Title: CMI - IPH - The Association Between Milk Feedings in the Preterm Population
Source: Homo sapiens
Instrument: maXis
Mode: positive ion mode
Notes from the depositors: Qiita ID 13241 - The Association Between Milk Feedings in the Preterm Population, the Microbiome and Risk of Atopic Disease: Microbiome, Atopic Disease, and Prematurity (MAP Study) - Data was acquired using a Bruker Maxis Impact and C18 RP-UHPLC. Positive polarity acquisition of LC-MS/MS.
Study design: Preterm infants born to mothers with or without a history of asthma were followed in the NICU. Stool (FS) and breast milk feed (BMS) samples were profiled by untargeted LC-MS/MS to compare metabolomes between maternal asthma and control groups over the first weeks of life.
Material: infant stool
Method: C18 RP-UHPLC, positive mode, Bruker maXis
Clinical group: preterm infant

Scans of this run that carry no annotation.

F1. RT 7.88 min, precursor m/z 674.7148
89.0568[9]
123.0364[8]
133.0795[18]
144.0706[7]
166.0818[9]
177.1046[10]
197.0700[7]
199.0860[6]
209.0705[7]
233.0615[5]
233.1801[7]
253.0967[5]
255.1105[8]
277.2021[6]
309.2673[89]
310.2702[22]
311.2724[6]
329.1481[7]
337.0914[20]
349.1655[7]
357.1369[5]
365.1216[21]
387.1844[5]
393.1894[10]
437.2165[9]
672.7064[7]
673.0312[7]
674.7144[100]

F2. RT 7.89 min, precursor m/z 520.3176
117.0868[1]
119.0839[1]
121.0623[6]
123.0769[1]
135.0773[2]
147.0774[1]
149.0906[2]
165.0866[3]
181.0783[2]
195.0938[1]
233.1833[4]
234.1857[2]
255.1124[1]
277.2107[2]
363.1689[3]
407.1970[5]
408.1996[2]
451.2191[5]
452.2211[3]
495.2439[5]
496.2446[2]
503.3183[1]
517.3080[9]
517.3695[2]
517.8117[6]
518.3082[3]
518.3885[1]
520.3176[100]

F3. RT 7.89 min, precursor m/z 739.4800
123.0396[1]
133.0824[1]
307.2563[3]
308.2595[1]
309.2690[1]
411.3521[1]
737.4659[1]
739.4800[100]

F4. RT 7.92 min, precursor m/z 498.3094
93.0717[4]
95.0836[3]
121.0624[11]
123.0410[6]
137.0538[3]
141.0516[3]
147.0772[3]
149.0929[3]
163.0705[4]
181.0801[7]
195.0953[3]
209.0733[5]
223.0898[3]
233.1868[3]
237.1071[3]
255.1177[3]
277.2068[3]
295.1462[3]
313.1945[3]
407.1953[9]
451.2231[7]
452.2265[3]
495.2505[12]
495.3025[13]
495.8015[15]
496.2455[3]
496.3045[6]
498.3087[100]

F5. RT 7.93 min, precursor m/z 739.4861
89.0584[1]
95.0840[1]
109.0993[1]
123.0395[3]
133.0831[2]
137.0546[1]
149.1290[1]
177.1079[1]
181.0821[1]
184.0694[1]
195.0949[1]
209.0762[1]
211.0905[1]
221.1112[1]
223.0874[1]
253.0986[1]
253.1380[1]
283.2583[1]
293.1349[1]
295.1492[1]
307.2585[28]
308.2617[6]
309.2665[1]
365.1244[1]
411.3598[1]
721.4901[1]
736.5174[1]
739.4851[100]

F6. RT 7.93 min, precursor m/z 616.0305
89.0591[21]
95.0840[14]
121.0622[20]
123.0410[16]
133.0851[17]
163.0725[11]
177.1091[13]
223.0873[10]
233.1874[12]
237.1064[10]
277.2129[17]
309.2737[100]
310.2800[18]
349.1754[9]
363.1693[9]
393.2044[10]
407.1978[13]
437.2296[12]
451.2201[13]
477.9827[16]
539.9986[30]
558.0101[14]
612.8665[9]
613.3396[8]
613.4071[18]
614.2310[8]
614.3583[8]
616.0310[87]

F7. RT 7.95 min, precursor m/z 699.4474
123.0377[1]
137.0546[1]
181.0780[1]
197.0731[1]
209.0728[1]
307.2549[1]
308.2570[1]
309.2711[1]
419.2156[1]
695.4515[3]
696.4565[30]
697.4596[9]
699.4475[100]

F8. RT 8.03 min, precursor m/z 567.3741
99.0439[1]
121.0616[3]
123.0399[2]
137.0532[1]
147.0769[1]
193.0773[1]
195.0963[1]
207.0947[1]
209.0737[1]
209.1126[1]
221.1093[1]
233.1841[3]
234.1877[1]
237.1026[1]
251.1209[1]
253.0985[1]
267.1147[1]
277.2086[2]
279.1135[1]
309.1266[1]
309.2696[2]
363.1654[1]
407.1929[3]
451.2182[3]
495.2480[4]
496.2513[1]
539.2773[1]
567.3732[100]

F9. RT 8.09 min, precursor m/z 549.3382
109.0978[1]
121.0612[4]
123.0389[3]
123.0770[2]
123.1123[2]
131.0669[1]
147.0765[2]
149.0928[2]
169.0813[1]
181.0793[2]
193.0770[2]
197.0687[2]
207.0942[2]
209.1089[2]
233.1849[3]
255.1520[2]
277.2096[1]
363.1672[5]
407.1945[5]
408.1972[2]
451.2137[5]
452.2201[3]
495.2392[4]
539.2693[3]
546.3328[3]
546.8307[3]
547.3344[2]
549.3361[100]

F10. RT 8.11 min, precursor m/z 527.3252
121.0624[4]
121.0981[1]
123.0393[4]
137.0530[2]
147.0777[2]
149.1290[1]
163.0660[2]
165.0838[2]
181.0792[2]
205.0789[2]
209.0707[2]
221.1107[2]
233.1848[4]
267.1144[2]
277.2096[3]
295.1363[1]
363.1726[3]
407.1931[3]
408.2025[1]
451.2200[5]
452.2224[2]
495.2432[9]
496.2488[2]
524.3205[4]
524.3500[7]
524.8160[3]
525.3573[5]
527.3240[100]

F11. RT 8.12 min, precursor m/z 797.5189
123.0389[1]
123.0784[1]
133.0847[1]
137.0547[1]
179.0988[1]
181.0774[1]
184.0677[3]
195.0940[1]
197.0726[2]
207.0919[1]
209.0740[1]
211.0887[1]
237.1067[1]
251.0837[1]
267.1109[1]
269.1266[1]
309.2714[1]
383.1627[1]
425.2851[1]
793.4683[1]
793.9833[1]
794.4136[2]
794.4769[1]
794.5479[2]
795.3851[1]
795.4491[1]
795.5477[1]
797.5197[100]

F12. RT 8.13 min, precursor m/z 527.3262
97.0642[3]
99.0414[3]
119.0818[3]
121.0617[3]
123.0378[8]
123.0773[4]
137.0552[5]
147.0756[3]
155.1037[2]
177.0853[2]
181.0767[2]
195.0936[3]
209.0769[3]
221.1048[2]
223.0879[3]
233.1852[3]
237.1044[5]
265.1353[2]
267.1118[3]
325.1589[3]
341.1517[2]
363.1752[3]
407.1956[8]
451.2156[4]
495.2477[6]
524.3517[11]
525.3621[10]
527.3244[100]

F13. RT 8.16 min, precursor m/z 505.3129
93.0683[3]
121.0620[5]
123.0387[4]
131.0660[2]
139.0718[4]
155.0646[3]
157.0101[3]
165.0870[4]
195.0921[3]
197.1209[3]
209.0735[3]
211.0918[3]
230.1093[3]
233.1814[6]
251.1151[3]
277.2131[3]
309.2718[4]
363.1717[3]
407.1979[7]
408.1942[3]
451.2183[7]
452.2210[3]
481.3225[3]
502.3009[5]
503.3144[4]
503.3492[4]
503.3942[4]
505.3115[100]

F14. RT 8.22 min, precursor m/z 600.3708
97.0608[2]
121.0608[2]
123.0374[6]
123.0764[2]
125.0157[2]
137.0550[6]
163.0704[5]
165.0478[2]
165.0865[2]
179.0630[3]
181.0799[3]
195.0955[3]
197.0723[4]
209.0738[3]
233.1832[3]
253.1307[3]
255.1149[3]
265.0998[2]
265.1328[2]
267.1165[2]
293.1240[3]
337.1880[2]
363.1709[6]
365.1295[2]
407.1943[5]
451.2141[5]
495.2453[4]
600.3695[100]

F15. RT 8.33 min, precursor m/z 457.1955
95.0821[3]
109.1009[3]
121.0599[7]
121.0989[4]
123.0385[15]
123.0778[3]
135.1142[5]
137.0555[4]
164.0781[3]
179.0632[5]
179.1006[6]
181.0793[6]
183.0591[4]
193.0814[5]
195.0932[3]
197.0730[6]
209.0751[4]
221.1113[3]
223.0915[4]
235.1274[3]
253.0998[3]
255.1135[8]
267.1154[8]
269.1308[5]
295.1454[3]
325.1565[5]
455.2182[3]
455.3248[100]

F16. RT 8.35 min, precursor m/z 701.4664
123.0377[1]
181.0792[1]
193.0806[1]
209.0743[1]
255.1144[1]
309.2712[1]
310.2744[2]
311.2783[1]
359.2863[1]
365.1275[1]
701.4662[100]

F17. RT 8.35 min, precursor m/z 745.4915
123.0385[2]
137.0543[1]
179.0635[1]
181.0786[1]
184.0696[4]
197.0728[1]
209.0720[1]
237.1056[1]
255.1152[1]
267.1161[1]
309.2702[1]
310.2747[1]
311.2760[1]
365.1302[1]
745.4914[100]

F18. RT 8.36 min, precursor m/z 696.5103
133.0823[5]
309.2719[100]
310.2752[22]
311.2790[3]

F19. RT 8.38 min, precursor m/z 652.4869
89.0582[2]
133.0826[5]
309.2720[100]
310.2754[26]
311.2780[3]
337.0969[3]

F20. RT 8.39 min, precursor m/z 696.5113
89.0585[3]
123.0374[5]
133.0823[6]
137.0536[3]
209.0726[3]
211.0898[2]
223.0894[3]
309.2721[100]
310.2757[25]
311.2783[3]
337.1012[2]

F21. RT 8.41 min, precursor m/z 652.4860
89.0583[3]
123.0402[3]
133.0827[4]
237.1037[2]
309.2718[100]
310.2758[23]
337.0961[8]

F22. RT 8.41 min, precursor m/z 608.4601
133.0840[2]
309.2722[100]
310.2757[24]
311.2790[2]

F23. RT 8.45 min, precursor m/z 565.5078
83.0843[4]
95.0844[6]
97.0999[5]
107.0840[4]
109.0988[5]
111.1146[3]
121.0996[6]
123.1130[3]
125.0939[4]
135.1138[11]
137.1293[3]
139.1090[5]
149.1292[8]
153.1242[5]
163.1439[7]
165.1592[3]
167.1410[3]
177.1602[4]
191.1764[3]
247.2368[18]
248.2401[4]
265.2464[32]
266.2494[8]
283.2569[4]
309.2723[100]
310.2769[16]
311.2820[4]
529.4899[5]

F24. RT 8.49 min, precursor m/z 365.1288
105.0316[6]
109.1003[6]
121.0593[5]
123.0386[12]
123.0777[6]
137.0525[6]
177.0856[6]
179.0644[5]
193.0780[5]
209.0756[5]
237.1015[5]
243.0926[6]
305.1282[6]
334.3088[5]
339.2039[7]
363.2371[4]
365.1273[100]

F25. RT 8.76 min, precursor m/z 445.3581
95.0828[6]
97.0631[12]
101.0571[5]
107.0839[9]
121.0979[10]
123.0381[20]
123.1137[6]
135.1183[9]
137.0551[9]
147.1130[5]
173.0916[6]
179.1003[6]
181.0809[9]
183.0569[7]
211.1451[9]
221.1092[8]
237.1059[11]
237.1394[6]
255.1117[13]
295.1452[6]
313.1559[8]
409.3351[8]
443.2167[8]
443.3302[16]
445.3552[100]

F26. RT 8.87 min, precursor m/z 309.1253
72.0795[45]
123.0788[82]
137.0558[49]
181.0806[100]
307.1418[59]
309.1291[77]

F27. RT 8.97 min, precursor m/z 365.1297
97.0640[5]
99.0423[5]
111.0793[6]
121.0625[7]
123.0396[23]
123.0778[5]
137.0536[5]
138.0919[6]
209.0766[6]
237.1074[11]
243.0903[6]
305.1304[5]
305.2061[6]
363.1702[7]
363.2037[6]
365.1296[100]

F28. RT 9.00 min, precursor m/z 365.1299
121.0605[8]
123.0393[8]
179.0646[12]
191.0621[6]
193.0795[10]
209.0742[9]
221.1095[5]
223.0905[8]
251.1227[7]
309.1553[6]
363.1290[9]
363.1721[7]
363.2398[9]
365.1297[100]

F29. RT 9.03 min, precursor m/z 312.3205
60.0446[7]
105.0318[19]
116.1063[12]
121.0623[8]
121.0993[7]
123.0396[6]
124.0424[5]
130.1229[5]
149.0579[20]
179.1030[5]
181.0817[19]
183.0586[11]
255.1177[5]
256.2626[9]
310.3033[27]
312.3206[100]

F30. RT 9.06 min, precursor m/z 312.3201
60.0448[7]
105.0316[18]
109.0975[9]
123.1146[5]
149.0558[18]
181.0788[14]
253.1397[5]
256.2606[6]
310.3046[34]
312.3197[100]

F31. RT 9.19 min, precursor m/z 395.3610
81.0691[21]
91.0533[10]
93.0685[10]
95.0842[18]
97.0998[14]
105.0682[26]
107.0830[19]
109.0995[18]
119.0823[13]
121.0984[11]
123.1147[12]
131.0830[24]
133.0980[38]
135.1143[11]
143.0817[12]
145.0981[100]
146.1023[10]
147.1139[52]
149.1298[10]
157.0992[22]
159.1138[65]
160.1176[12]
161.1303[17]
173.1292[23]
185.1285[13]
199.1434[18]
213.1601[17]
395.3597[56]

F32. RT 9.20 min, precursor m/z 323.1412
86.0959[30]
119.0832[17]
123.0378[31]
123.0779[41]
135.1154[19]
139.0716[19]
191.0644[28]
193.0814[18]
256.2567[19]
284.2916[20]
321.1613[25]
321.1963[20]
323.1393[100]

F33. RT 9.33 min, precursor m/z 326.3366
71.0835[6]
85.0984[5]
107.0841[8]
109.0999[7]
116.9693[10]
123.0394[6]
123.0787[12]
137.0589[6]
139.0728[7]
181.0803[6]
183.0613[10]
193.0839[9]
197.0738[6]
233.8992[6]
237.1076[7]
255.1203[12]
256.2606[19]
284.2922[9]
324.3201[40]
326.3355[100]

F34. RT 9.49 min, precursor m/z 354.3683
60.0475[1]
85.0987[1]
88.0751[2]
95.0845[1]
102.0913[2]
116.1064[2]
121.0604[1]
121.0997[1]
123.0408[1]
123.0787[1]
137.0941[1]
158.1520[2]
172.1658[1]
209.0770[1]
223.0902[1]
284.2901[43]
285.2941[9]
286.2960[1]
352.3499[1]
354.3678[100]

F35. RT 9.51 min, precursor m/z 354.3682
60.0463[1]
85.1001[2]
88.0756[4]
88.1113[1]
97.1012[1]
102.0897[2]
116.1061[2]
121.0999[1]
123.0397[1]
123.0775[1]
144.1342[1]
158.1517[2]
172.1684[1]
193.0796[1]
209.0749[2]
223.0923[1]
284.2911[42]
285.2925[7]
295.1469[1]
352.3581[1]
354.3683[100]

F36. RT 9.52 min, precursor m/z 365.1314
97.0638[7]
109.0999[12]
111.0757[6]
121.0601[10]
123.0395[15]
123.0783[10]
123.1170[5]
135.1140[7]
163.0719[12]
165.0502[6]
166.9817[11]
177.0846[8]
193.0812[8]
199.9620[19]
223.0924[8]
237.1055[10]
251.1181[8]
363.1768[14]
363.2108[7]
365.1290[100]

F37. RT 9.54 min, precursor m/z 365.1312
85.1023[8]
99.0423[9]
107.0847[5]
121.0612[9]
123.0390[11]
123.0781[6]
123.1138[5]
137.1292[5]
147.1147[8]
153.0539[7]
163.0722[7]
191.0677[6]
193.0812[12]
199.9636[16]
209.0731[7]
223.0928[7]
237.1109[10]
243.0921[6]
251.1190[6]
284.2943[10]
285.2919[6]
363.1332[6]
363.1622[6]
363.2095[10]
365.1319[100]

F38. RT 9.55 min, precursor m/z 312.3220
60.0461[5]
93.0681[4]
105.0333[8]
121.0595[7]
123.0383[8]
123.0797[12]
149.0570[14]
181.0827[10]
207.0964[4]
310.3055[26]
312.3211[100]

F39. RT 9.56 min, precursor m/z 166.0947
77.0376[4]
79.0530[5]
83.0594[14]
103.0532[8]
105.0678[18]
107.0598[5]
120.0778[7]
123.0752[6]
124.0846[100]
125.0849[6]
164.1159[4]

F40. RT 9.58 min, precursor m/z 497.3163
99.0432[7]
109.0994[8]
121.0594[11]
123.0398[30]
123.0768[6]
137.0558[13]
137.0939[5]
163.0693[6]
165.0495[12]
165.0854[6]
179.0641[8]
179.1001[8]
181.0819[20]
183.0576[7]
193.0806[11]
195.0915[7]
197.0762[6]
209.0750[6]
211.0909[5]
223.0901[12]
235.1281[5]
237.1036[12]
251.1212[8]
255.1187[7]
265.1408[5]
295.1455[6]
309.1236[8]
497.3162[100]

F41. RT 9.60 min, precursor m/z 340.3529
60.0455[4]
72.0800[2]
83.0844[3]
95.0855[4]
99.0419[2]
105.0320[11]
109.0991[4]
121.0614[2]
121.0985[2]
123.0408[2]
123.0788[2]
135.1150[2]
137.0940[3]
142.1193[3]
163.0720[7]
175.1133[2]
181.0805[3]
183.0579[2]
209.0753[5]
284.2912[6]
338.3363[100]
340.3529[19]

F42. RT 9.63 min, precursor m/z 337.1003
71.0835[21]
83.0835[33]
95.0834[73]
107.0851[39]
121.0625[25]
123.0396[77]
123.0769[21]
123.1148[21]
137.0952[21]
142.1206[25]
193.0791[44]
209.0750[51]
233.1510[32]
249.1061[28]
277.1357[39]
279.1185[28]
279.1553[46]
335.1410[23]
335.1755[48]
337.1003[100]

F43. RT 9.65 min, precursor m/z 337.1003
60.0445[28]
72.0813[26]
95.0844[49]
107.0853[26]
109.0970[30]
123.0796[70]
137.0938[32]
156.1389[36]
163.1101[26]
177.0869[32]
179.1000[28]
191.0629[26]
193.0786[35]
209.0751[38]
221.1143[31]
223.0885[46]
277.1370[25]
277.1750[28]
284.2921[35]
335.1409[56]
335.1783[58]
335.2151[35]
337.0996[100]

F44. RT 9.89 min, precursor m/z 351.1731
81.0688[25]
107.0841[39]
109.1000[45]
121.0999[49]
123.0397[57]
123.0815[62]
125.0189[33]
137.0950[27]
163.0718[28]
167.0661[25]
181.0798[48]
193.0800[63]
203.1029[23]
219.0966[31]
223.0890[40]
235.0878[41]
237.1073[43]
249.1111[25]
265.0976[37]
284.2925[70]
291.1551[32]
293.1344[49]
293.1697[31]
349.1564[31]
349.1906[100]
351.1736[78]

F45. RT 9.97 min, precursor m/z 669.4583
123.0401[13]
123.0786[7]
124.0837[3]
137.0555[8]
173.1488[4]
181.0813[8]
193.0808[4]
195.0957[9]
197.0763[7]
207.0964[4]
209.0741[3]
211.0907[4]
221.1116[4]
223.0923[4]
237.1062[6]
251.1203[4]
253.0959[5]
255.1192[8]
267.1174[4]
293.1331[3]
311.1438[6]
323.1426[5]
325.1562[5]
329.1545[5]
666.5322[5]
667.3870[7]
667.5309[5]
669.4576[100]

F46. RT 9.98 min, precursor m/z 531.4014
71.0863[4]
73.0266[4]
77.0050[5]
85.1011[7]
97.1012[3]
99.1162[3]
104.9992[100]
121.0992[3]
123.0087[5]
123.0401[16]
123.0774[3]
137.0555[9]
177.0200[6]
179.0683[3]
179.1040[3]
181.0832[4]
193.0808[5]
197.0752[10]
209.0768[6]
237.1058[5]
255.1183[9]
271.1118[3]
283.1122[3]
345.2052[11]
346.2114[3]
529.2551[3]
529.3759[4]
529.4533[41]

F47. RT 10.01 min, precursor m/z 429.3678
95.0850[7]
107.0843[7]
109.0998[6]
121.0996[4]
123.0400[7]
123.0796[4]
135.0778[5]
137.0926[8]
139.0726[5]
149.0949[17]
151.0725[5]
163.1096[16]
165.0887[100]
166.0924[12]
167.0675[7]
175.1090[6]
177.0878[19]
179.1018[5]
189.1237[4]
191.1040[15]
193.1188[4]
201.1232[5]
205.1197[15]
206.1221[4]
219.1341[7]
233.1514[6]
255.1137[4]
429.3691[11]

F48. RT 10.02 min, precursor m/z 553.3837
97.0631[7]
109.1000[5]
121.0620[7]
123.0409[20]
123.0797[6]
137.0558[8]
177.0845[4]
179.0657[4]
179.1017[5]
181.0792[11]
193.0814[7]
197.0761[5]
209.0769[9]
223.0906[5]
237.1050[10]
251.1222[6]
253.1038[5]
253.1398[5]
262.2516[5]
263.1950[7]
293.1302[5]
295.1468[5]
309.1259[4]
313.1765[100]
314.1795[15]
550.6226[13]
551.6251[5]
553.3874[28]

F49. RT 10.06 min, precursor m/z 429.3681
81.0705[2]
95.0849[3]
109.0985[3]
123.1155[3]
137.0927[5]
139.0735[3]
149.0942[13]
151.0730[4]
159.1152[3]
163.1098[20]
165.0889[100]
166.0920[13]
167.0689[7]
175.1096[6]
176.0809[3]
177.0888[14]
177.1241[3]
179.1053[3]
189.1242[4]
191.1042[14]
201.1229[3]
205.1193[14]
219.1334[9]
233.1514[4]
247.1639[2]
261.1817[3]
303.2289[3]
429.3677[11]

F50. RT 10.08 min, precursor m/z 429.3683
95.0842[4]
109.1001[5]
121.0994[3]
135.0788[4]
135.1155[3]
137.0947[5]
139.0730[5]
149.0942[17]
151.0740[7]
159.1135[4]
163.1095[16]
165.0889[100]
166.0923[14]
167.0682[8]
175.1093[7]
177.0889[21]
177.1259[4]
178.0928[4]
179.1041[4]
187.1102[3]
189.1254[3]
191.1048[21]
192.1073[3]
201.1254[4]
205.1195[17]
219.1359[7]
233.1491[4]
429.3674[11]

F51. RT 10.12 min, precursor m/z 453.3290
99.0426[7]
109.0988[9]
121.0610[11]
123.0416[19]
123.0804[7]
137.0555[7]
137.0954[7]
165.0869[7]
181.0825[13]
187.0344[100]
188.0410[8]
193.0805[9]
195.0968[7]
205.0817[5]
209.0769[13]
211.0903[5]
221.1124[10]
223.0925[7]
235.1272[5]
237.1089[7]
239.0859[6]
251.0846[6]
251.1209[6]
255.1149[6]
267.1184[9]
325.1566[5]
451.2294[7]
453.3293[11]
